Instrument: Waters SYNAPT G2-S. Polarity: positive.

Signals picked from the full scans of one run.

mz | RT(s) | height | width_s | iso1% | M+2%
688.217 | 206 | 6.5e2 | 13 | - | -
612.194 | 208 | 1.1e3 | 82 | - | -
1128.336 | 208 | 8.5e2 | 46 | - | -
1057.315 | 210 | 8.2e2 | 50 | - | -
835.265 | 210 | 7.0e2 | 15 | - | -
538.172 | 212 | 4.7e2 | 50 | - | -
83.086 | 216 | 4.1e2 | 71 | - | -
356.077 | 216 | 3.8e2 | 65 | - | -
261.193 | 219 | 5.1e2 | 37 | - | -
710.228 | 221 | 4.8e2 | 24 | - | -
550.641 | 223 | 5.0e2 | 13 | - | -
182.193 | 227 | 2.6e4 | 130 | 13 | -
429.097 | 227 | 7.4e2 | 22 | - | -
100.113 | 229 | 9.5e2 | 116 | - | -
402.416 | 229 | 4.3e2 | 114 | - | -
693.193 | 232 | 4.2e2 | 46 | 29 | -
1132.333 | 236 | 3.9e2 | 42 | 58 | -
1130.351 | 238 | 5.5e2 | 39 | - | -
286.314 | 240 | 3.4e2 | 24 | - | -
947.306 | 243 | 3.9e2 | 15 | - | -
184.201 | 243 | 3.4e2 | 35 | - | -
215.260 | 245 | 3.3e2 | 43 | - | -
149.084 | 245 | 3.3e2 | 26 | - | -
1057.321 | 247 | 7.6e2 | 45 | - | -
613.200 | 249 | 3.2e2 | 13 | - | -
289.223 | 251 | 5.6e2 | 17 | - | -
688.214 | 253 | 5.6e2 | 13 | - | -
910.284 | 253 | 4.1e2 | 7 | - | -
752.241 | 256 | 4.0e2 | 13 | - | -
285.339 | 256 | 3.9e2 | 44 | - | -
835.242 | 258 | 5.9e2 | 22 | - | -
429.100 | 260 | 4.6e2 | 13 | - | -
460.487 | 260 | 3.9e2 | 13 | - | -
1056.329 | 262 | 8.8e2 | 11 | - | -
947.302 | 262 | 4.0e2 | 18 | - | -
985.299 | 262 | 3.7e2 | 11 | - | -
348.332 | 264 | 4.9e2 | 69 | - | -
430.094 | 264 | 3.7e2 | 21 | - | -
1054.323 | 269 | 9.3e2 | 18 | - | -
762.240 | 269 | 6.2e2 | 30 | - | -
1057.311 | 273 | 6.3e2 | 16 | - | -
415.042 | 273 | 5.7e2 | 11 | - | -
183.115 | 273 | 3.8e2 | 63 | - | -
306.312 | 275 | 5.2e2 | 75 | - | -
551.638 | 277 | 3.2e2 | 52 | - | -
758.235 | 280 | 5.6e3 | 595 | - | -
873.285 | 280 | 8.5e2 | 9 | - | -
948.305 | 280 | 8.3e2 | 15 | - | -
875.285 | 280 | 5.2e2 | 15 | - | -
138.104 | 280 | 5.0e2 | 9 | - | -
1022.324 | 280 | 4.6e2 | 15 | - | -
1059.310 | 280 | 3.8e2 | 65 | - | -
546.408 | 280 | 3.3e2 | 28 | - | -
984.298 | 282 | 6.0e2 | 26 | - | -
1132.343 | 282 | 4.9e2 | 24 | 57 | -
836.261 | 284 | 5.9e2 | 21 | - | -
689.214 | 284 | 3.3e2 | 24 | - | -
613.198 | 288 | 5.0e2 | 13 | - | -
170.132 | 295 | 3.9e2 | 13 | - | -
516.553 | 299 | 4.5e2 | 22 | - | -
845.710 | 299 | 3.3e2 | 65 | - | -
613.193 | 301 | 5.2e2 | 23 | - | -
341.023 | 303 | 4.7e2 | 17 | - | -
195.125 | 303 | 3.7e2 | 17 | - | -
732.152 | 303 | 3.3e2 | 110 | - | -
151.099 | 306 | 5.5e2 | 13 | - | -
277.109 | 306 | 3.4e2 | 26 | - | -
817.681 | 306 | 3.2e2 | 35 | - | -
346.317 | 310 | 3.9e2 | 26 | - | -
283.179 | 312 | 4.0e2 | 73 | - | -
537.176 | 314 | 5.9e2 | 69 | - | -
202.184 | 314 | 4.5e2 | 90 | - | -
909.278 | 316 | 1.1e3 | 66 | - | -
242.288 | 316 | 9.5e2 | 226 | - | -
1131.335 | 320 | 7.7e2 | 15 | - | -
133.088 | 320 | 3.8e2 | 49 | - | -
240.236 | 322 | 4.2e2 | 11 | - | -
907.278 | 326 | 2.2e3 | 445 | - | -
539.248 | 326 | 3.6e2 | 32 | - | -
429.248 | 326 | 3.5e2 | 11 | - | -
163.100 | 326 | 3.2e2 | 30 | - | -
1057.319 | 331 | 8.6e2 | 132 | 69 | -
984.305 | 333 | 5.5e2 | 47 | - | -
1128.347 | 333 | 3.6e2 | 13 | - | -
268.305 | 337 | 1.1e3 | 32 | - | -
762.231 | 337 | 8.0e2 | 30 | 44 | -
837.253 | 337 | 4.4e2 | 30 | - | -
983.309 | 337 | 4.2e2 | 11 | - | -
171.151 | 337 | 3.4e2 | 11 | - | -
751.246 | 339 | 1.7e3 | 50 | - | -
261.193 | 339 | 1.3e3 | 138 | - | -
538.169 | 339 | 3.4e2 | 22 | - | -
272.261 | 346 | 3.4e2 | 45 | - | -
164.130 | 348 | 6.7e2 | 50 | - | -
752.255 | 348 | 6.1e2 | 45 | - | -
371.233 | 348 | 3.4e2 | 11 | - | -
1055.320 | 350 | 1.5e3 | 127 | - | -
1130.339 | 354 | 9.9e2 | 209 | - | -
910.272 | 354 | 6.4e2 | 24 | 48 | -
948.305 | 354 | 4.7e2 | 26 | - | -
982.296 | 357 | 1.6e3 | 264 | - | -
693.190 | 357 | 4.2e2 | 24 | - | -
356.077 | 357 | 4.1e2 | 149 | - | -
516.553 | 357 | 4.0e2 | 13 | - | -
520.342 | 357 | 3.7e2 | 88 | - | -
1132.340 | 361 | 5.9e2 | 10 | - | -
159.067 | 361 | 4.8e2 | 24 | - | -
207.035 | 361 | 3.5e2 | 64 | - | -
409.290 | 363 | 4.4e2 | 81 | - | -
1131.351 | 363 | 4.3e2 | 24 | - | -
341.023 | 363 | 4.1e2 | 37 | - | -
162.115 | 365 | 2.8e3 | 138 | - | -
909.274 | 365 | 1.5e3 | 22 | - | -
731.149 | 365 | 6.0e2 | 86 | - | -
195.126 | 365 | 3.3e2 | 66 | - | -
612.193 | 367 | 9.5e2 | 140 | - | -
429.248 | 367 | 3.4e2 | 33 | - | -
160.904 | 372 | 6.1e2 | 73 | - | -
910.273 | 374 | 6.5e2 | 26 | - | -
229.147 | 374 | 4.5e2 | 64 | - | -
845.712 | 374 | 4.2e2 | 37 | - | -
204.126 | 376 | 3.3e3 | 132 | - | -
373.320 | 376 | 1.8e3 | 128 | - | -
984.303 | 376 | 4.9e2 | 17 | - | -
177.115 | 376 | 3.2e2 | 26 | - | -
317.257 | 381 | 1.9e3 | 134 | - | -
401.352 | 381 | 1.1e3 | 99 | 25 | -
183.115 | 381 | 3.9e2 | 18 | - | -
110.072 | 381 | 3.2e2 | 66 | - | -
288.222 | 385 | 8.9e3 | 146 | 18 | 4
374.323 | 385 | 4.4e2 | 34 | - | -
551.639 | 385 | 3.6e2 | 37 | - | -
570.603 | 385 | 3.4e2 | 28 | - | -
316.253 | 387 | 9.6e3 | 138 | - | -
260.190 | 387 | 8.5e3 | 144 | - | -
176.878 | 387 | 8.4e2 | 81 | - | -
752.250 | 387 | 7.0e2 | 64 | 37 | -
201.115 | 387 | 6.2e2 | 103 | - | -
710.217 | 387 | 5.9e2 | 34 | - | -
429.096 | 387 | 5.6e2 | 64 | - | -
457.278 | 387 | 4.0e2 | 15 | - | -
344.285 | 389 | 7.9e3 | 142 | - | -
1128.337 | 389 | 8.7e2 | 64 | - | -
205.129 | 389 | 5.5e2 | 11 | - | -
332.361 | 389 | 3.6e2 | 62 | - | -
372.317 | 391 | 8.7e3 | 140 | - | -
400.349 | 394 | 3.9e3 | 149 | - | -
144.104 | 394 | 5.1e2 | 52 | - | -
836.244 | 394 | 4.3e2 | 56 | - | -
218.142 | 396 | 3.3e3 | 144 | - | -
345.289 | 396 | 2.0e3 | 112 | - | -
980.298 | 396 | 2.0e3 | 244 | - | -
257.179 | 396 | 3.9e2 | 41 | - | -
430.098 | 396 | 3.9e2 | 47 | - | -
590.438 | 396 | 3.6e2 | 17 | - | -
908.275 | 402 | 2.1e3 | 514 | - | -
85.029 | 402 | 1.8e3 | 108 | - | -
306.311 | 402 | 3.9e2 | 62 | - | -
752.254 | 404 | 5.3e2 | 17 | - | -
1131.353 | 404 | 3.4e2 | 11 | - | -
219.145 | 407 | 6.0e2 | 17 | - | -
687.220 | 407 | 5.5e2 | 13 | - | -
910.285 | 407 | 4.2e2 | 18 | - | -
981.298 | 411 | 1.7e3 | 95 | - | -
371.234 | 411 | 3.2e2 | 30 | - | -
732.151 | 413 | 3.2e2 | 41 | - | -
60.081 | 415 | 3.4e2 | 19 | - | -
831.699 | 415 | 3.2e2 | 66 | - | -
760.234 | 419 | 3.5e3 | 492 | - | -
906.277 | 419 | 2.8e3 | 338 | - | -
835.255 | 419 | 1.5e3 | 98 | - | -
124.088 | 419 | 6.2e2 | 18 | - | -
550.640 | 419 | 5.0e2 | 28 | - | -
948.307 | 419 | 5.0e2 | 39 | - | -
874.281 | 419 | 4.9e2 | 13 | - | -
947.307 | 419 | 4.9e2 | 7 | - | -
272.262 | 419 | 4.7e2 | 41 | - | -
59.060 | 419 | 3.6e2 | 15 | - | -
687.211 | 421 | 8.7e2 | 20 | - | -
634.464 | 421 | 3.8e2 | 34 | - | -
183.114 | 421 | 3.8e2 | 13 | - | -
149.084 | 421 | 3.2e2 | 33 | - | -
832.256 | 423 | 3.3e3 | 588 | - | -
1057.321 | 423 | 7.8e2 | 48 | - | -
268.303 | 423 | 5.8e2 | 97 | - | -
503.117 | 423 | 5.3e2 | 15 | - | -
283.178 | 424 | 4.1e2 | 31 | - | -
751.238 | 426 | 6.8e2 | 31 | - | -
219.138 | 428 | 3.9e2 | 15 | - | -
983.310 | 432 | 5.9e2 | 24 | - | -
145.051 | 432 | 4.9e2 | 92 | - | -
687.214 | 434 | 8.3e2 | 71 | - | -
984.294 | 434 | 6.2e2 | 37 | - | -
763.228 | 434 | 3.2e2 | 33 | - | -
326.383 | 436 | 6.8e2 | 39 | - | -
982.302 | 438 | 1.6e3 | 22 | - | -
341.023 | 440 | 4.0e2 | 105 | - | -
985.296 | 441 | 3.8e2 | 58 | - | -
836.256 | 445 | 6.7e2 | 58 | - | -
910.285 | 447 | 3.9e2 | 15 | - | -
613.184 | 451 | 3.8e2 | 26 | - | -
332.315 | 451 | 3.4e2 | 15 | - | -
1057.306 | 453 | 5.7e2 | 11 | - | -
261.196 | 458 | 3.2e2 | 20 | - | -
1128.338 | 462 | 7.3e2 | 52 | - | -
194.120 | 464 | 8.0e2 | 71 | - | -
269.104 | 464 | 6.8e2 | 60 | - | -
721.518 | 466 | 3.5e2 | 27 | - | -
180.906 | 469 | 5.1e2 | 48 | - | -
179.132 | 471 | 2.0e3 | 22 | - | -
192.127 | 471 | 1.7e3 | 15 | - | -
151.100 | 471 | 1.6e3 | 11 | - | -
136.088 | 471 | 1.6e3 | 9 | - | -
194.143 | 471 | 1.5e3 | 11 | - | -
153.116 | 471 | 1.4e3 | 13 | - | -
177.116 | 471 | 1.2e3 | 13 | - | -
233.155 | 471 | 1.1e3 | 9 | - | -
138.104 | 471 | 1.1e3 | 15 | - | -
206.143 | 471 | 1.1e3 | 20 | - | -
150.104 | 471 | 1.1e3 | 9 | - | -
165.116 | 471 | 9.9e2 | 11 | - | -
283.171 | 471 | 9.5e2 | 17 | - | -
261.190 | 471 | 9.3e2 | 11 | - | -
327.208 | 471 | 9.2e2 | 11 | 22 | -
178.111 | 471 | 9.0e2 | 11 | - | -
163.101 | 471 | 8.6e2 | 22 | - | -
219.139 | 471 | 8.4e2 | 11 | - | -
155.131 | 471 | 7.8e2 | 22 | - | -
127.099 | 471 | 7.6e2 | 11 | - | -
125.083 | 471 | 7.0e2 | 13 | - | -
220.159 | 471 | 6.9e2 | 26 | - | -
245.155 | 471 | 6.9e2 | 9 | - | -
149.084 | 471 | 6.9e2 | 15 | - | -
300.197 | 471 | 6.8e2 | 18 | - | -
230.144 | 471 | 6.3e2 | 24 | - | -
140.120 | 471 | 6.2e2 | 20 | - | -
175.100 | 471 | 6.2e2 | 22 | - | -
162.105 | 471 | 6.2e2 | 11 | - | -
126.104 | 471 | 5.8e2 | 28 | - | -
231.139 | 471 | 5.7e2 | 9 | - | -
164.120 | 471 | 5.6e2 | 13 | - | -
109.078 | 471 | 4.3e2 | 9 | - | -
137.084 | 471 | 4.1e2 | 28 | - | -
195.127 | 471 | 4.0e2 | 28 | - | -
139.099 | 471 | 3.7e2 | 24 | - | -
205.124 | 471 | 3.5e2 | 28 | - | -
232.158 | 471 | 3.4e2 | 24 | - | -
311.179 | 471 | 3.4e2 | 11 | - | -
191.131 | 473 | 5.9e2 | 22 | - | -
258.151 | 473 | 5.7e2 | 13 | - | -
189.116 | 473 | 4.5e2 | 23 | - | -
201.115 | 473 | 4.4e2 | 8 | - | -
710.219 | 473 | 4.0e2 | 43 | - | -
193.121 | 473 | 3.3e2 | 33 | - | -
181.111 | 475 | 1.2e3 | 250 | - | -
536.175 | 475 | 8.1e2 | 50 | - | -
1055.326 | 477 | 9.1e2 | 15 | - | -
678.493 | 477 | 3.5e2 | 16 | - | -
762.232 | 479 | 8.0e2 | 23 | - | -
130.160 | 479 | 4.6e2 | 82 | - | -
111.093 | 482 | 2.5e3 | 11 | - | -
356.077 | 482 | 3.7e2 | 32 | - | -
122.073 | 482 | 3.6e2 | 33 | - | -
983.313 | 482 | 3.4e2 | 22 | - | -
283.171 | 484 | 1.2e3 | 9 | - | -
194.142 | 484 | 1.2e3 | 9 | - | -
164.130 | 484 | 9.9e2 | 129 | - | -
112.089 | 484 | 9.4e2 | 9 | - | -
180.126 | 484 | 9.0e2 | 11 | - | -
284.168 | 484 | 8.8e2 | 9 | - | -
247.170 | 484 | 8.2e2 | 13 | - | -
286.182 | 484 | 8.0e2 | 11 | - | -
325.194 | 484 | 7.7e2 | 11 | - | -
216.127 | 484 | 7.5e2 | 15 | - | -
301.193 | 484 | 7.4e2 | 6 | - | -
221.156 | 484 | 6.8e2 | 8 | - | -
165.117 | 484 | 6.6e2 | 9 | - | -
288.200 | 484 | 6.4e2 | 9 | - | -
110.073 | 484 | 6.2e2 | 13 | - | -
257.155 | 484 | 6.1e2 | 13 | - | -
415.042 | 484 | 6.0e2 | 9 | - | -
1057.310 | 484 | 5.9e2 | 17 | - | -
269.156 | 484 | 5.6e2 | 15 | - | -
190.112 | 484 | 5.4e2 | 9 | - | -
262.182 | 484 | 4.7e2 | 9 | - | -
368.236 | 484 | 4.6e2 | 17 | - | -
205.147 | 484 | 4.3e2 | 8 | - | -
148.089 | 484 | 4.0e2 | 26 | - | -
278.177 | 484 | 3.8e2 | 13 | - | -
219.148 | 484 | 3.8e2 | 17 | - | -
178.137 | 484 | 3.6e2 | 24 | - | -
259.170 | 486 | 4.6e2 | 21 | - | -
340.206 | 486 | 3.5e2 | 17 | - | -
288.258 | 486 | 3.4e2 | 67 | - | -
283.180 | 488 | 4.3e2 | 32 | - | -
909.274 | 490 | 9.7e2 | 128 | - | -
1058.322 | 490 | 4.6e2 | 91 | 57 | -
309.046 | 492 | 5.0e2 | 54 | - | -
763.230 | 497 | 3.3e2 | 31 | - | -
1128.340 | 499 | 7.1e2 | 56 | - | -
219.139 | 499 | 4.9e2 | 11 | - | -
300.197 | 499 | 3.3e2 | 22 | - | -
836.262 | 501 | 4.2e2 | 28 | - | -
1058.312 | 505 | 5.5e2 | 50 | - | -
133.087 | 505 | 4.8e2 | 37 | - | -
345.290 | 505 | 4.8e2 | 15 | - | -
536.180 | 505 | 4.2e2 | 9 | - | -
326.385 | 505 | 3.9e2 | 43 | - | -
981.299 | 510 | 1.5e3 | 74 | - | -
59.061 | 512 | 3.6e2 | 39 | - | -
984.294 | 516 | 5.2e2 | 22 | - | -
835.260 | 521 | 1.1e3 | 17 | - | -
355.076 | 523 | 9.7e2 | 173 | - | -
371.234 | 523 | 5.3e2 | 26 | - | -
538.172 | 523 | 4.6e2 | 19 | - | -
550.634 | 523 | 4.6e2 | 21 | - | -
459.479 | 525 | 4.8e2 | 15 | - | -
487.512 | 527 | 6.1e2 | 37 | - | -
731.149 | 527 | 5.1e2 | 19 | - | -
401.352 | 527 | 3.6e2 | 41 | - | -
362.375 | 529 | 6.8e2 | 44 | - | -
283.179 | 529 | 6.8e2 | 15 | - | -
1131.341 | 536 | 6.6e2 | 96 | - | -
409.190 | 536 | 3.3e2 | 17 | - | -
834.255 | 542 | 1.9e3 | 174 | - | -
688.209 | 547 | 4.0e2 | 74 | - | -
171.152 | 547 | 3.5e2 | 22 | - | -
125.083 | 547 | 3.3e2 | 56 | - | -
1055.319 | 549 | 1.2e3 | 128 | - | -
550.639 | 549 | 5.8e2 | 67 | - | -
984.295 | 549 | 5.3e2 | 30 | - | -
429.245 | 549 | 4.6e2 | 11 | - | -
195.125 | 549 | 3.3e2 | 67 | - | -
981.298 | 551 | 1.3e3 | 132 | - | -
160.904 | 551 | 4.2e2 | 20 | - | -
289.224 | 553 | 4.3e2 | 28 | - | -
409.189 | 553 | 3.2e2 | 87 | - | -
272.263 | 562 | 5.6e2 | 39 | - | -
752.249 | 562 | 5.3e2 | 33 | - | -
836.256 | 566 | 5.9e2 | 15 | - | -
687.221 | 566 | 4.7e2 | 11 | - | -
520.341 | 566 | 3.5e2 | 24 | - | -
111.093 | 569 | 3.6e3 | 9 | - | -
153.115 | 569 | 1.1e3 | 17 | - | -
536.173 | 569 | 6.2e2 | 126 | - | -
124.089 | 569 | 4.9e2 | 17 | - | -
126.104 | 569 | 3.9e2 | 13 | - | -
136.088 | 569 | 3.2e2 | 15 | - | -
121.041 | 573 | 6.4e2 | 63 | - | -
835.248 | 577 | 8.3e2 | 26 | - | -
908.276 | 579 | 1.3e3 | 61 | - | -
139.052 | 584 | 3.6e2 | 21 | - | -
300.294 | 584 | 3.3e2 | 11 | - | -
1129.342 | 586 | 5.6e2 | 37 | - | -
187.146 | 590 | 3.2e2 | 11 | - | -
694.434 | 595 | 3.6e2 | 18 | - | -
584.365 | 595 | 3.4e2 | 32 | - | -
1130.342 | 597 | 7.9e2 | 57 | - | -
502.382 | 597 | 3.4e2 | 54 | - | -
1128.339 | 599 | 5.9e2 | 90 | - | -
365.162 | 599 | 3.5e2 | 50 | - | -
1130.334 | 601 | 4.8e2 | 34 | - | -
817.681 | 601 | 3.7e2 | 31 | - | -
160.903 | 601 | 3.6e2 | 34 | - | -
212.855 | 603 | 6.8e2 | 122 | - | -
550.638 | 603 | 5.0e2 | 115 | - | -
687.222 | 603 | 4.3e2 | 22 | - | -
409.287 | 603 | 3.5e2 | 96 | - | -
381.257 | 605 | 9.2e2 | 59 | - | -
732.153 | 605 | 3.6e2 | 33 | - | -
341.023 | 610 | 3.8e2 | 46 | - | -
762.232 | 614 | 5.0e2 | 75 | - | -
195.126 | 614 | 3.6e2 | 18 | - | -
523.310 | 614 | 3.5e2 | 31 | - | -
479.284 | 614 | 3.5e2 | 31 | - | -
191.146 | 614 | 3.4e2 | 17 | - | -
111.093 | 619 | 1.0e3 | 33 | - | -
183.196 | 619 | 6.0e2 | 107 | - | -
520.342 | 619 | 4.0e2 | 28 | - | -
536.177 | 621 | 5.8e2 | 33 | - | -
429.245 | 621 | 4.4e2 | 31 | - | -
752.251 | 623 | 5.9e2 | 39 | 36 | -
634.457 | 623 | 3.4e2 | 30 | - | -
619.880 | 623 | 3.3e2 | 24 | - | -
327.205 | 625 | 6.1e2 | 8 | - | -
612.186 | 632 | 4.2e2 | 18 | - | -
241.276 | 634 | 4.2e2 | 106 | - | -
836.249 | 636 | 3.9e2 | 74 | - | -
553.839 | 636 | 3.9e2 | 9 | - | -
457.275 | 636 | 3.4e2 | 12 | - | -
908.264 | 642 | 6.6e2 | 13 | - | -
1128.349 | 642 | 6.4e2 | 12 | - | -
149.025 | 642 | 3.2e2 | 26 | - | -
984.296 | 645 | 3.8e2 | 82 | - | -
326.385 | 647 | 4.9e2 | 35 | - | -
364.326 | 647 | 4.0e2 | 34 | - | -
277.109 | 648 | 3.9e2 | 62 | - | -
672.426 | 648 | 3.4e2 | 12 | - | -
476.313 | 648 | 3.4e2 | 25 | - | -
575.852 | 650 | 3.7e2 | 24 | - | -
